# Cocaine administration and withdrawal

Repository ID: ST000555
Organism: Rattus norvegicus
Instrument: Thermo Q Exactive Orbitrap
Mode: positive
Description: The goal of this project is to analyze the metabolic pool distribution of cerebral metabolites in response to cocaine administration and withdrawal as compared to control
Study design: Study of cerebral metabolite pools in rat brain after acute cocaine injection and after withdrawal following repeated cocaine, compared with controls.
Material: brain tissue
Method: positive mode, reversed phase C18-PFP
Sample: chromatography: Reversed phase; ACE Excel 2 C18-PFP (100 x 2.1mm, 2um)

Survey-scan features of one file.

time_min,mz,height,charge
0.62,639.8,4.4e4,-
0.62,558.9,4.3e4,-
0.62,850.5,4.1e4,-
0.62,635.6,4.1e4,-
0.62,804.8,4.0e4,-
0.62,752.3,3.8e4,1
0.62,750.1,3.7e4,-
0.62,773.5,3.6e4,-
0.62,875.3,3.5e4,-
0.62,840.9,3.5e4,-
0.62,823.6,3.4e4,-
0.62,691.1,3.4e4,-
0.62,537.1,3.4e4,-
0.62,855.2,3.4e4,-
0.62,692.5,3.3e4,-
0.62,704.1,3.2e4,-
0.62,189.3,1.3e5,-
0.62,232.1,1.2e5,-
0.62,994.0,9.1e4,1
0.62,746.5,8.1e4,1
0.62,310.9,8.0e4,-
0.62,978.1,7.9e4,1
0.62,925.8,7.6e4,-
0.62,626.8,7.3e4,-
0.62,610.7,7.2e4,1
0.62,900.6,7.2e4,-
0.62,519.7,7.0e4,-
0.62,681.9,6.8e4,-
0.62,928.9,6.8e4,1
0.62,655.7,6.8e4,-
0.62,589.9,6.6e4,-
0.62,936.8,6.6e4,-
0.62,227.1,6.5e4,-
0.62,623.7,6.5e4,-
0.62,958.9,6.5e4,-
0.62,969.3,6.5e4,-
0.62,983.7,6.4e4,1
0.62,757.5,6.2e4,-
0.62,694.5,6.2e4,-
0.62,968.2,6.1e4,-
0.62,296.9,6.0e4,-
0.62,200.2,5.9e4,-
0.62,514.7,5.9e4,-
0.62,665.7,5.9e4,-
0.62,999.0,5.8e4,-
0.62,604.3,5.8e4,1
0.62,765.8,5.8e4,-
0.62,653.6,5.7e4,1
0.62,735.9,5.7e4,-
0.62,778.8,5.7e4,-
0.62,591.7,5.7e4,-
0.62,870.4,5.6e4,-
0.62,918.5,5.6e4,-
0.62,616.5,5.6e4,-
0.62,711.1,5.5e4,-
0.62,677.8,5.5e4,-
0.62,762.6,5.4e4,1
0.62,769.0,5.4e4,-
0.62,480.8,5.4e4,-
0.62,575.6,5.3e4,-
0.62,688.7,5.2e4,-
0.62,600.6,5.2e4,-
0.62,820.6,5.1e4,-
0.62,615.5,5.1e4,-
0.62,807.9,5.1e4,-
0.62,750.6,5.1e4,-
0.62,740.8,5.1e4,-
0.62,584.5,5.0e4,-
0.62,831.5,5.0e4,-
0.62,412.8,4.9e4,-
0.62,793.2,4.7e4,-
0.62,726.2,4.7e4,-
0.62,725.7,4.7e4,-
0.62,544.9,4.7e4,-
0.62,487.2,4.6e4,-
0.62,779.6,4.6e4,-
0.62,652.4,4.6e4,-
0.62,607.0,4.5e4,-
0.62,567.9,4.4e4,-
0.62,739.3,4.4e4,-
0.62,911.4,4.4e4,1
0.62,851.6,4.3e4,-
0.62,622.9,4.3e4,-
0.62,778.0,4.3e4,-
0.62,986.7,4.3e4,1
0.62,660.8,4.2e4,-
0.62,713.9,4.2e4,-
0.62,543.5,4.2e4,-
0.62,811.0,4.2e4,-
0.62,751.6,4.1e4,-
0.62,657.6,4.1e4,-
0.62,582.0,4.1e4,-
0.62,673.8,4.1e4,-
0.62,789.2,4.1e4,-
0.62,756.6,4.0e4,-
0.62,551.9,3.9e4,-
0.62,687.0,3.9e4,-
0.62,636.0,3.8e4,-
0.62,617.2,3.8e4,-
0.62,743.6,3.7e4,-
0.62,568.6,3.6e4,-
0.62,865.5,3.6e4,-
0.62,645.7,3.5e4,-
0.62,801.2,3.5e4,-
0.62,539.8,3.5e4,-
0.62,729.2,3.4e4,-
0.62,854.1,3.3e4,-
0.63,349.0,1.4e5,-
0.63,280.8,1.2e5,-
0.63,861.1,1.0e5,-
0.63,837.0,9.8e4,1
0.63,935.0,9.8e4,1
0.63,593.2,9.5e4,1
0.63,821.8,9.4e4,1
0.63,931.6,9.4e4,-
0.63,966.6,9.1e4,1
0.63,951.2,9.0e4,-
0.63,995.8,9.0e4,1
0.63,940.1,9.0e4,-
0.63,908.8,8.9e4,1
0.63,744.5,8.9e4,1
0.63,840.3,8.9e4,-
0.63,913.7,8.8e4,1
0.63,767.0,8.8e4,1
0.63,660.1,8.5e4,-
0.63,556.7,8.4e4,-
0.63,654.1,8.4e4,-
0.63,854.7,8.4e4,1
0.63,732.4,8.4e4,-
0.63,633.7,8.3e4,-
0.63,847.8,8.2e4,-
0.63,719.0,8.2e4,-
0.63,784.4,7.9e4,-
0.63,892.6,7.9e4,-
0.63,933.3,7.9e4,1
0.63,607.9,7.7e4,-
0.63,977.5,7.6e4,-
0.63,841.5,7.6e4,1
0.63,972.7,7.6e4,1
0.63,898.0,7.6e4,1
0.63,871.8,7.5e4,-
0.63,820.0,7.4e4,-
0.63,520.9,7.2e4,-
0.63,552.8,7.1e4,-
0.63,858.8,7.0e4,1
0.63,846.6,7.0e4,-
0.63,902.9,6.9e4,-
0.63,585.8,6.9e4,-
0.63,783.4,6.9e4,-
0.63,919.3,6.8e4,-
0.63,788.6,6.7e4,1
0.63,771.9,6.7e4,-
0.63,882.3,6.7e4,-
0.63,577.9,6.7e4,-
0.63,659.0,6.7e4,-
0.63,992.4,6.6e4,-
0.63,586.8,6.6e4,-
0.63,999.7,6.5e4,-
0.63,956.5,6.5e4,1
0.63,641.9,6.5e4,-
0.63,886.7,6.4e4,-
0.63,786.5,6.4e4,1
0.63,628.9,6.3e4,1
0.63,916.8,6.3e4,-
0.63,857.8,6.3e4,-
0.63,984.6,6.3e4,1
0.63,468.9,6.3e4,-
0.63,975.0,6.3e4,-
0.63,574.5,6.2e4,-
0.63,875.8,6.2e4,-
0.63,897.0,6.1e4,-
0.63,835.9,6.1e4,-
0.63,800.8,6.0e4,-
0.63,878.7,6.0e4,1
0.63,883.2,6.0e4,-
0.63,923.5,6.0e4,-
0.63,927.6,5.9e4,1
0.63,712.0,5.9e4,-
0.63,888.2,5.8e4,1
0.63,962.4,5.8e4,1
0.63,683.6,5.8e4,1
0.63,870.9,5.8e4,-
0.63,938.3,5.7e4,1
0.63,797.7,5.7e4,-
0.63,208.2,5.7e4,-
0.63,942.5,5.6e4,1
0.63,561.1,5.6e4,-
0.63,553.7,5.5e4,-
0.63,808.7,5.5e4,-
0.63,949.3,5.5e4,-
0.63,954.2,5.4e4,-
0.63,570.4,5.4e4,-
0.63,527.4,5.4e4,-
0.63,941.7,5.4e4,-
0.63,826.8,5.4e4,-
0.63,563.6,5.3e4,-
0.63,526.0,5.3e4,-
0.63,824.7,5.3e4,1
0.63,674.8,5.3e4,-
0.63,832.5,5.3e4,-
0.63,206.4,5.2e4,-
0.63,970.7,5.2e4,-
0.63,538.8,5.1e4,-
0.63,815.9,5.1e4,-
0.63,555.8,5.1e4,-
0.63,827.7,5.0e4,-
0.63,867.5,5.0e4,1
0.63,792.4,5.0e4,-
0.63,549.0,4.9e4,-
0.63,816.5,4.9e4,-
0.63,646.1,4.9e4,-
0.63,645.0,4.9e4,-
0.63,844.7,4.9e4,1
0.63,806.0,4.9e4,-
0.63,915.6,4.8e4,-
0.63,891.5,4.8e4,-
0.63,573.8,4.8e4,-
0.63,890.5,4.7e4,-
0.63,506.8,4.7e4,-
0.63,738.1,4.5e4,-
0.63,419.8,4.5e4,-
0.63,624.8,4.4e4,-
0.63,677.2,4.4e4,-
0.63,673.4,4.4e4,-
0.63,877.7,4.4e4,-
0.63,507.8,4.3e4,-
0.63,864.9,4.3e4,-
0.63,742.5,4.2e4,-
0.63,114.1,4.1e4,-
0.63,944.9,4.1e4,1
0.63,703.2,4.1e4,-
0.63,849.6,4.1e4,-
0.63,829.3,4.0e4,-
0.63,583.7,4.0e4,-
0.63,722.0,3.9e4,-
0.63,446.9,3.8e4,-
0.63,725.3,3.7e4,-
0.63,638.8,3.7e4,-
0.63,597.4,3.7e4,-
0.63,921.8,3.6e4,-
0.63,912.1,3.6e4,1
0.63,907.3,3.5e4,-
0.63,728.1,3.5e4,-
0.63,706.4,3.5e4,-
0.63,747.3,3.2e4,-
0.63,495.7,3.0e4,-
0.64,164.1,1.1e5,-
0.64,904.8,5.5e4,1
0.64,950.4,5.5e4,-
0.64,961.2,5.2e4,-
0.64,952.8,5.2e4,-
0.64,990.8,4.8e4,1
0.64,881.7,4.7e4,-
0.64,857.2,4.5e4,-
0.64,723.8,4.2e4,-
0.64,819.2,4.1e4,-
0.64,852.5,3.8e4,-
0.64,707.0,3.8e4,-
0.64,856.2,3.7e4,-
0.64,843.8,3.6e4,-
0.64,903.5,3.3e4,-
0.64,318.2,1.3e5,-
0.64,245.1,8.5e4,-
0.64,126.2,6.7e4,-
0.64,187.2,6.6e4,-
0.64,201.1,5.8e4,-
0.65,238.1,9.5e4,1
0.65,340.9,9.3e4,-
0.65,312.7,8.2e4,-
0.65,975.9,4.6e4,-
0.65,927.0,4.3e4,-
0.65,165.0,4.3e4,-
0.65,925.1,4.2e4,-
0.65,940.7,3.9e4,-
0.65,231.0,3.6e4,-
0.65,744.0,3.3e4,-
0.65,803.4,6.6e4,-
0.65,430.9,6.2e4,-
0.65,931.0,5.2e4,-
0.65,920.7,4.6e4,-
0.65,438.7,3.9e4,-
0.65,263.1,3.4e4,-
0.65,807.2,3.3e4,-
0.66,273.0,1.2e5,-
0.66,249.1,1.0e5,-
0.66,362.5,9.9e4,-
0.66,370.6,5.5e4,-
0.66,236.8,4.0e4,-
0.67,362.8,6.1e4,-
0.67,299.2,4.6e4,-
0.67,428.2,4.1e4,-
0.67,377.0,3.4e4,-
0.67,319.8,1.4e5,1
0.67,207.9,1.3e5,-
0.67,334.0,1.3e5,-
0.67,180.0,9.7e4,-
0.67,130.2,7.2e4,-
0.67,333.2,6.9e4,-
0.67,242.1,5.8e4,-
0.68,367.7,7.7e4,-
0.68,343.8,6.2e4,-
0.68,174.2,5.8e4,-
0.68,230.2,3.9e4,-
0.68,241.1,1.4e5,-
0.68,357.0,1.1e5,1
0.68,332.1,9.1e4,-
0.68,378.1,8.9e4,1
0.68,481.9,7.7e4,1
0.68,339.0,6.3e4,-
0.68,367.4,6.3e4,-
0.68,374.9,5.2e4,-
0.68,458.6,4.9e4,-
0.69,202.0,1.2e5,-
0.69,465.7,1.1e5,1
0.69,188.1,9.8e4,-
0.69,183.1,8.5e4,-
0.69,268.1,7.3e4,-
0.69,349.1,7.0e4,-
0.69,383.7,6.7e4,-
0.69,472.8,5.9e4,1
0.69,471.9,5.4e4,-
0.69,356.1,5.0e4,-
0.69,376.7,4.8e4,-
0.69,114.2,4.6e4,-
0.69,345.0,3.4e4,-
0.69,337.9,3.3e4,-
0.70,247.1,1.1e5,-
0.70,181.0,9.2e4,-
0.70,352.9,8.2e4,1
0.70,214.1,8.0e4,-
0.70,159.1,7.5e4,-
0.70,261.1,7.4e4,-
0.70,355.0,3.6e4,-
0.71,490.0,9.4e4,-
0.71,197.0,8.6e4,-
0.71,131.1,6.6e4,-
0.71,538.6,5.8e4,-
0.71,190.0,5.4e4,-
0.71,201.5,3.5e4,-
0.71,782.1,1.1e5,-
0.71,529.8,8.7e4,1
0.71,304.3,7.3e4,1
0.71,302.0,7.3e4,-
0.71,403.0,7.3e4,1
0.71,489.2,6.4e4,-
0.71,454.9,4.2e4,-
0.71,643.7,4.2e4,-
0.71,774.6,3.1e4,-
0.71,422.9,3.1e4,-
0.72,124.2,1.4e5,-
0.72,325.0,1.2e5,1
0.72,342.8,1.0e5,-
0.72,182.0,7.3e4,-
0.72,523.0,5.3e4,1
0.72,648.8,4.5e4,-
0.72,264.6,3.9e4,-
0.72,432.1,3.9e4,-
0.72,529.0,3.6e4,-
0.72,375.2,3.5e4,-
0.72,698.0,3.4e4,-
0.72,446.0,1.2e5,1
0.72,196.0,1.2e5,-
0.72,195.0,1.2e5,-
0.72,701.1,1.2e5,-
0.72,787.3,9.4e4,1
0.72,666.7,8.8e4,1
0.72,374.2,7.8e4,-
0.72,715.9,6.3e4,1
0.72,272.1,5.5e4,-
0.72,680.8,3.8e4,-
0.72,957.3,3.1e4,-
0.73,207.0,1.4e5,-
0.73,219.1,1.1e5,-
0.73,504.0,1.1e5,-
0.73,698.9,6.8e4,1
0.73,799.1,6.7e4,-
0.73,220.1,4.0e4,-
0.73,845.3,3.7e4,-
0.73,715.2,3.6e4,-
0.74,337.0,1.4e5,-
0.74,177.0,1.2e5,-
0.74,472.1,7.9e4,-
0.74,373.4,3.4e4,-
0.74,961.0,3.3e4,1
0.74,417.0,3.2e4,-
0.74,239.2,9.4e4,-
0.74,572.6,4.3e4,-
0.74,295.8,3.3e4,-
0.75,126.1,9.0e4,-
0.75,620.1,7.3e4,1
0.75,336.5,4.4e4,-
0.75,156.3,3.9e4,-
0.75,460.8,3.8e4,1
0.76,846.7,7.6e4,1
0.76,99.2,3.5e4,-
0.76,202.1,3.4e4,-
0.76,427.0,3.2e4,-
0.76,190.2,1.1e5,-
0.76,863.5,5.5e4,1
0.76,329.2,3.1e4,-
